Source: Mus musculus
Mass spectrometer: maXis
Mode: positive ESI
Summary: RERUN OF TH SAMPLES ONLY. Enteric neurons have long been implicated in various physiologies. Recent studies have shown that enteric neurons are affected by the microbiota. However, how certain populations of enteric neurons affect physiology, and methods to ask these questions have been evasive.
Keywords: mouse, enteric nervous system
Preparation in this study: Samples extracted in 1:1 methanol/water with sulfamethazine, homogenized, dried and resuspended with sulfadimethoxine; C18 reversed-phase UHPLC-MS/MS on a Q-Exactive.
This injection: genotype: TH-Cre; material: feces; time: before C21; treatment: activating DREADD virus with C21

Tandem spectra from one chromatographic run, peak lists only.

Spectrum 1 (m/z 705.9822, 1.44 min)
644.0118	999
705.9766	250
602.0199	232
645.0128	167
622.0261	72
685.9739	63
582.0129	58
115.0399	50

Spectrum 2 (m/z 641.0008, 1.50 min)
602.0176	999
622.0283	357

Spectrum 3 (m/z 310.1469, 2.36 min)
146.0280	999
310.1479	469
100.0231	301
147.0302	94
104.9996	75
250.9406	60
156.8889	56
244.9123	56
178.0811	55
105.0683	50

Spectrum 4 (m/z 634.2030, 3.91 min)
536.2354	999
537.2366	319
538.2379	154
554.2435	77
555.2489	50
502.2549	34
518.2220	33

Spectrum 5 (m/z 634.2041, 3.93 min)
536.2366	999
537.2392	289
554.2520	169
538.2362	91
555.2477	67
518.2253	61
520.2734	43

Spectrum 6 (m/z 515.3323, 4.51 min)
515.3362	999
513.3210	256
177.1609	47
181.1234	42
121.1024	33
324.9129	33
173.1339	28
187.1454	28

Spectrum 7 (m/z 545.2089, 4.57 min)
543.3277	999
527.1970	294
429.2316	213
447.2412	209
411.2204	171
355.2622	120
393.2113	104
509.1931	102
545.2098	98
528.1992	74

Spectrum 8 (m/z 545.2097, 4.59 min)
543.3290	999
527.1973	402
429.2326	238
447.2391	218
411.2202	155
509.1877	121
355.2665	116
528.2083	99
448.2490	88
545.2088	85

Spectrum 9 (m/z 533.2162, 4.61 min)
142.9386	999
533.2145	248
417.2405	144
413.2683	109
435.2472	72
144.9366	56
399.2271	35
160.9508	34
414.2686	30

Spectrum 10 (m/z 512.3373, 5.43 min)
512.3363	999
510.2908	46
467.2636	37
509.3112	27

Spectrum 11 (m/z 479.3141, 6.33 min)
479.3127	999
210.9313	25

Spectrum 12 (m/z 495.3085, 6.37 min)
495.3083	999
493.2926	127
184.0753	79

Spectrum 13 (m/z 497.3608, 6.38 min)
497.3601	999
495.3079	976
494.2942	71
95.0867	51
184.0762	45
439.3513	41
147.1234	38
418.0050	37

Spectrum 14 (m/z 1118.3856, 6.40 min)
644.0104	999
497.3606	385
645.0145	160
498.3633	153

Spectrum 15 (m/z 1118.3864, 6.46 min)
644.0107	999
497.3617	382
498.3617	142
645.0125	114
351.2527	50
1004.0178	41

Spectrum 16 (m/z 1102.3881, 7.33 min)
644.0118	999
481.3680	311
645.0157	118
482.3673	111

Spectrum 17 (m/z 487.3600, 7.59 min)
487.3606	999
319.1100	124
376.1801	88
375.1715	73
263.0506	40
485.3419	20
431.2356	18

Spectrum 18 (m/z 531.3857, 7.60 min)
531.3865	999
262.9243	85
200.9523	53

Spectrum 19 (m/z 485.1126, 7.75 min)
485.1127	999
375.1720	114
482.2877	51

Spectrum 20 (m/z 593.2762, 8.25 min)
593.2772	999
533.2572	162
534.2561	97
200.9532	72
460.2216	64
80.9502	62

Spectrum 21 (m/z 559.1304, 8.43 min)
559.1322	999
559.4009	32

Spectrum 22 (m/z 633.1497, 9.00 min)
633.1512	999
357.0685	39
355.0732	11
285.0088	11
225.0644	10
209.0362	9
358.0786	9
361.0336	9
356.0681	8
300.0800	8

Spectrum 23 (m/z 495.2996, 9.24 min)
495.2986	999
184.8891	87
493.2230	46
193.0828	35

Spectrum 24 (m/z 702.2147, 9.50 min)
355.0703	999
371.1008	437
223.0630	412
356.0688	382
299.0626	350
285.0108	309
359.0273	308
341.0191	272
429.0924	257
357.0706	191

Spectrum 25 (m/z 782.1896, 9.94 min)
782.1853	999
284.8111	49
358.0646	46
342.7714	40
267.1220	27
361.0251	26
356.0713	25
373.1047	24
374.0960	24

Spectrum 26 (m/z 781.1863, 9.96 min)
781.1882	999
357.0685	53
355.0698	49
356.0700	36
299.0612	21
358.0756	19
223.0659	19
431.0853	18
361.0272	18
225.0580	18

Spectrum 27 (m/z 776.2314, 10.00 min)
355.0720	999
299.0640	394
223.0614	361
371.1004	337
359.0259	282
357.0665	205
356.0736	196
429.0935	186
341.0193	185
224.0657	159

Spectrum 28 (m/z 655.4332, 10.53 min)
655.4346	999
460.2956	790
461.3002	327
445.2726	222
446.2729	66
462.2998	44
417.2409	37
117.9586	28
123.0411	26
190.9004	26

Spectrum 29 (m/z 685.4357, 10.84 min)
685.4337	999
117.9615	79
123.0430	75
197.0821	73
301.0740	61
191.0293	54
249.1503	54
627.2560	53

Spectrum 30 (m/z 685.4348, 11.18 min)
685.4355	999

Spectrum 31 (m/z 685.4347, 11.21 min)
685.4355	999

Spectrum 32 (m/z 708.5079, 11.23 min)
607.3916	999
551.3262	789
663.4536	764
495.2659	610
608.3927	460
664.4577	350
552.3319	231
496.2699	182
439.2053	170
609.3936	125

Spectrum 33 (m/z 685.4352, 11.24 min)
685.4353	999
